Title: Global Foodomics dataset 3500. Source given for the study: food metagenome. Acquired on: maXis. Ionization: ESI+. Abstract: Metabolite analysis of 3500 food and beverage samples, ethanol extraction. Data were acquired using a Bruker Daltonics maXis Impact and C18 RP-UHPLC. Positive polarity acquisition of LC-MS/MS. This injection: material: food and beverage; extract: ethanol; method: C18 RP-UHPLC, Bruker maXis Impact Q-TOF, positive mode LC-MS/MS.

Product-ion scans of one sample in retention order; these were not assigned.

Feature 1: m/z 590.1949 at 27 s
m/z	intensité
152.0560	354
278.0875	113
296.0984	1000
297.1012	136
458.1518	919
459.1543	220

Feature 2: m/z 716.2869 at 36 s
m/z	intensité
178.0847	64
243.1325	90
244.0961	75
264.1212	61
292.1169	220
310.1281	1000
311.1309	157
472.1818	778
473.1854	199
490.1908	139

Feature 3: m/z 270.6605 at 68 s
m/z	intensité
86.0960	90
110.0711	1000
111.0741	56
142.1239	52
164.1168	82
166.0597	123
187.1438	51
209.1012	74
227.1131	276
237.1330	81

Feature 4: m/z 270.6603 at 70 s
m/z	intensité
86.0977	110
110.0714	1000
111.0732	64
164.1186	68
166.0600	110
187.1417	62
209.1009	65
220.1081	79
227.1127	226
237.1348	72

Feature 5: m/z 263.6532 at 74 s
m/z	intensité
86.0974	163
110.0716	1000
111.0749	56
149.0176	75
164.1154	118
166.0610	166
173.1286	87
209.0973	78
220.1077	96
227.1155	309

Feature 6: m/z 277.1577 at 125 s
m/z	intensité
86.0980	184
110.0716	1000
111.0724	76
143.1167	181
166.0586	63
182.0944	56
207.0871	130
234.1181	85
251.1478	83
253.0950	81

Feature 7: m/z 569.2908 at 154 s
m/z	intensité
164.1041	79
196.1333	134
245.1827	80
277.1896	80
323.1958	1000
324.1994	119
353.2078	169
371.2173	172
389.2283	141
533.2700	96

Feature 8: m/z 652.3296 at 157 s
m/z	intensité
263.1740	715
291.1708	827
292.1719	205
293.1841	185
321.1787	302
392.1898	191
406.2340	1000
436.2447	355
473.2478	429
501.2476	188

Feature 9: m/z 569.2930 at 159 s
m/z	intensité
164.1052	160
196.1331	183
210.1138	144
230.1391	117
323.1963	1000
324.1992	268
325.2087	92
353.2089	256
371.2172	228
389.2250	142

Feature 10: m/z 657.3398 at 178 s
m/z	intensité
129.1030	140
197.1268	219
204.1359	223
216.0969	122
365.1814	191
402.7204	122
410.2010	132
507.2332	128
511.2549	170
657.3356	1000

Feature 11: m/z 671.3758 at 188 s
m/z	intensité
147.0770	169
199.1096	68
200.1399	376
201.1228	98
228.1357	417
244.1294	1000
245.1338	149
327.2048	306
345.1781	303
428.2516	241

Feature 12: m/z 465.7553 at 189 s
m/z	intensité
235.0871	1000
236.0905	197
265.0970	320
283.1078	320
284.1120	81
301.1194	79
306.1682	185
351.0881	89
445.1617	235
446.1637	79

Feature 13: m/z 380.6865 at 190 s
m/z	intensité
110.0710	422
120.0806	1000
147.1256	206
173.1035	167
263.0711	163
278.0567	225
291.1667	204
293.0822	488
295.0973	500
321.0773	311

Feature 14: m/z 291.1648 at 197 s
m/z	intensité
114.1022	218
131.1307	253
157.1089	320
181.0657	188
198.0921	327
235.0770	317
263.0702	247
267.1028	191
278.0585	1000
279.0630	137

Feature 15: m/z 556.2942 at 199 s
m/z	intensité
110.0724	138
156.0774	548
173.1286	1000
174.1322	127
201.1239	645
242.1145	119
255.1460	119
313.1532	129
406.7014	348
407.2025	138

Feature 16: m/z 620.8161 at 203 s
m/z	intensité
173.1293	478
201.1246	395
285.1212	279
393.9742	150
455.9912	183
471.2234	231
475.9947	203
477.9925	410
540.0092	1000
558.0201	331

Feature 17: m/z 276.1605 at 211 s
m/z	intensité
114.1033	233
131.1300	446
157.1092	426
207.0815	341
219.0816	313
235.0768	568
237.0924	300
247.0770	395
263.0720	1000
265.0878	954

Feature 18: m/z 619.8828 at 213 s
m/z	intensité
331.9572	122
393.9745	178
413.9793	116
415.9769	154
455.9888	193
475.9969	224
477.9927	422
540.0100	1000
541.0115	101
558.0206	417

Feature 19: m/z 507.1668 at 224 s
m/z	intensité
188.0722	108
251.0858	153
279.0768	1000
280.0825	113
291.0785	112
309.0919	433
310.0918	111
327.1003	698
328.1002	117
345.1110	205

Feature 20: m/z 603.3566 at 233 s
m/z	intensité
70.0677	58
86.0959	61
120.0826	122
147.0770	177
187.1094	80
219.1524	266
244.1320	1000
245.1336	174
247.1456	193
357.2186	95

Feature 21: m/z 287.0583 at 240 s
m/z	intensité
132.0828	56
153.0193	176
167.0625	75
185.0762	140
211.0814	87
223.0888	256
241.0549	86
245.0826	53
267.1154	164
287.0587	1000

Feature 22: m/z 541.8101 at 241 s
m/z	intensité
86.0978	257
141.1037	605
147.1156	251
169.0995	571
186.0883	206
256.1482	206
283.1435	1000
284.1442	392
404.2549	229
428.1970	194

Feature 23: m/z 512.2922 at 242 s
m/z	intensité
110.0727	620
117.1031	353
203.1039	371
211.1097	356
217.1362	403
228.1363	1000
245.1310	510
340.1657	346
344.1999	270
481.2607	286

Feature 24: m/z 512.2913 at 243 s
m/z	intensité
110.0725	725
117.1037	412
203.1053	396
211.1097	365
217.1352	486
228.1371	1000
245.1313	626
340.1672	285
344.2009	257
481.2625	320

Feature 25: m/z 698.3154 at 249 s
m/z	intensité
141.1048	74
169.0988	216
245.1153	73
283.1429	1000
284.1457	132
302.1530	483
303.1541	69
368.2346	279
396.2305	353
397.2304	97

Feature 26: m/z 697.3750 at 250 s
m/z	intensité
169.0992	197
200.1427	92
245.1165	81
283.1425	1000
284.1485	135
302.1538	457
303.1536	88
368.2348	282
396.2312	271
697.3729	197

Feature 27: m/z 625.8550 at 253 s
m/z	intensité
117.1037	60
203.1051	57
228.1364	224
340.1654	68
481.2625	69
540.0125	76
541.0132	109
622.0363	373
623.0403	1000
624.0417	166

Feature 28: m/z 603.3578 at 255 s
m/z	intensité
72.0824	77
117.1032	147
200.1416	92
211.1092	188
228.1363	1000
229.1399	122
263.1413	924
264.1450	175
341.2228	132
376.2269	124

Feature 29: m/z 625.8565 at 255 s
m/z	intensité
477.9957	42
540.0130	64
541.0152	85
622.0354	363
623.0390	1000
624.0411	172

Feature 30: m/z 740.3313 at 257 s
m/z	intensité
120.0820	500
259.1097	197
262.1220	241
263.1407	1000
264.1462	132
277.1221	136
332.1305	159
350.1712	156
391.1634	243
478.2003	269

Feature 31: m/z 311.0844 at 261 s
m/z	intensité
92.0510	92
108.0455	377
154.0617	116
155.0700	93
156.0127	378
156.0779	1000
157.0812	75
173.0604	95
245.1055	102
311.0842	164

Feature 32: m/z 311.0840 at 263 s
m/z	intensité
92.0542	73
93.0598	61
108.0450	307
154.0613	93
155.0704	88
156.0133	433
156.0781	1000
173.0612	68
245.1050	114
311.0859	77

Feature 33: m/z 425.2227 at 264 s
m/z	intensité
149.0137	162
207.0841	137
235.0781	174
236.0823	96
263.0731	198
267.1054	190
277.0852	141
295.1010	1000
296.1022	209
425.2255	445

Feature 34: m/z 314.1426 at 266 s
m/z	intensité
91.0565	136
103.0556	88
117.0345	177
121.0662	895
122.0695	83
145.0298	842
146.0344	82
149.0611	265
177.0570	1000
178.0599	88

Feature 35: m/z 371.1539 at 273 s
m/z	intensité
167.0356	50
179.0083	51
179.0359	1000
180.0397	89
191.0349	49
233.0807	144
251.0906	103
351.1715	42

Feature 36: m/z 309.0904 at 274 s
m/z	intensité
180.0825	48
205.0780	63
206.0856	239
207.0926	100
234.0811	49
235.0884	92
263.0842	1000
264.0874	165
281.0952	92

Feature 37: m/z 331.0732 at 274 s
m/z	intensité
183.0548	243
213.0680	238
237.1045	306
247.0894	285
251.0864	436
265.0982	1000
275.0848	356
283.1137	345
293.0943	975
311.1062	332

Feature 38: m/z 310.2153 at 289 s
m/z	intensité
110.0722	1000
111.0766	62
149.0148	50
156.0789	459
157.0803	56
205.0780	47
206.0871	93
235.0882	73
263.0838	323
264.0847	58

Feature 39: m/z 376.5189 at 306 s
m/z	intensité
131.0057	46
206.0862	55
207.0927	65
263.0844	1000
264.0867	51
275.1299	50
281.0934	170
291.0780	48
309.0899	137

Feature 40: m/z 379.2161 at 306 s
m/z	intensité
206.0855	100
207.0927	40
263.0844	1000
264.0861	196
281.0944	249
291.0805	53
309.0920	105

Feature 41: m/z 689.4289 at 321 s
m/z	intensité
175.1523	125
425.3202	1000
426.3258	358
427.3275	79
455.3352	305
456.3365	80
473.3505	89
491.3505	99
653.4105	176
671.4147	164

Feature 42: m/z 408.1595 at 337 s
m/z	intensité
263.0833	1000
264.0856	157
281.0940	245
282.0959	60
291.0739	56
309.0894	271
310.0928	103
408.1623	50

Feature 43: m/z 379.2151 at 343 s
m/z	intensité
167.0359	270
179.0355	156
221.0822	944
239.0930	739
251.0937	259
265.1469	228
275.1295	318
293.1422	1000
294.1450	169
311.1530	173

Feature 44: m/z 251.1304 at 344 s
m/z	intensité
95.0500	41
121.0662	56
123.0445	250
124.0512	41
135.0069	66
149.0605	253
153.0562	372
177.0558	1000
178.0601	87
195.0657	112

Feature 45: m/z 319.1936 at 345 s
m/z	intensité
121.0656	91
123.0460	117
135.0079	66
149.0608	74
153.0555	268
177.0553	1000
178.0606	123
189.1282	72
195.0657	481
251.1299	91

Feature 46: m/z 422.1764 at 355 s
m/z	intensité
131.0013	44
263.0831	1000
264.0872	201
281.0948	277
282.0986	75
291.0803	64
309.0885	213
422.1724	75

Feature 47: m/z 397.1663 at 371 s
m/z	intensité
201.0536	148
216.0770	1000
217.0818	141
397.1662	286

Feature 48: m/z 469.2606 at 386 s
m/z	intensité
303.1220	55
331.1181	1000
332.1243	544
333.1300	99
401.1950	45
469.2595	575

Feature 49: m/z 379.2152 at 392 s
m/z	intensité
167.0347	336
179.0344	106
203.0681	97
221.0815	797
239.0929	1000
240.0929	80
275.1275	101
293.1401	217
311.1528	699
312.1551	106

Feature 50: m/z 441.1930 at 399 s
m/z	intensité
201.0543	163
216.0770	1000
217.0811	180
233.0779	46
234.0883	62
441.1930	439

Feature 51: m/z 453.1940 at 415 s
m/z	intensité
118.0431	42
133.0656	104
150.0706	52
165.0903	150
193.0875	1000
194.0905	67
393.1693	85

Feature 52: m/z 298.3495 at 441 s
m/z	intensité
149.0144	32
158.1927	148
184.2083	27
186.2242	135
298.3503	1000

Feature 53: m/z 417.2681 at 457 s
m/z	intensité
203.0722	296
217.0871	267
219.1026	79
221.0830	184
235.0990	97
257.1203	165
275.1302	239
276.1350	71
293.1406	1000
294.1422	120

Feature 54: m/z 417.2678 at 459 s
m/z	intensité
203.0713	379
217.0862	171
221.0829	278
223.0965	65
235.0988	187
257.1189	231
275.1295	408
276.1343	66
293.1407	1000
294.1450	160

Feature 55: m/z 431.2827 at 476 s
m/z	intensité
205.0873	104
217.0879	240
223.0983	224
235.0977	791
236.1031	83
271.1367	126
289.1461	254
291.1586	83
307.1571	1000
308.1609	311

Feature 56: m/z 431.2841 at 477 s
m/z	intensité
205.0891	76
217.0872	413
223.0954	81
235.0979	707
236.1008	100
271.1365	83
289.1444	262
291.1613	77
307.1566	1000
308.1610	156

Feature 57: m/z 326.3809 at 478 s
m/z	intensité
186.2241	238
187.2286	48
326.3815	1000

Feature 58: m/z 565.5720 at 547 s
m/z	intensité
281.2985	171
282.2815	1000
283.2857	168
299.3057	188
309.3303	135
310.3123	927
311.3164	161
327.3399	210
328.3423	62
565.5695	64

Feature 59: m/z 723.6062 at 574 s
m/z	intensité
723.6066	1000

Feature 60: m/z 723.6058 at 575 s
m/z	intensité
723.4869	6
723.6051	1000
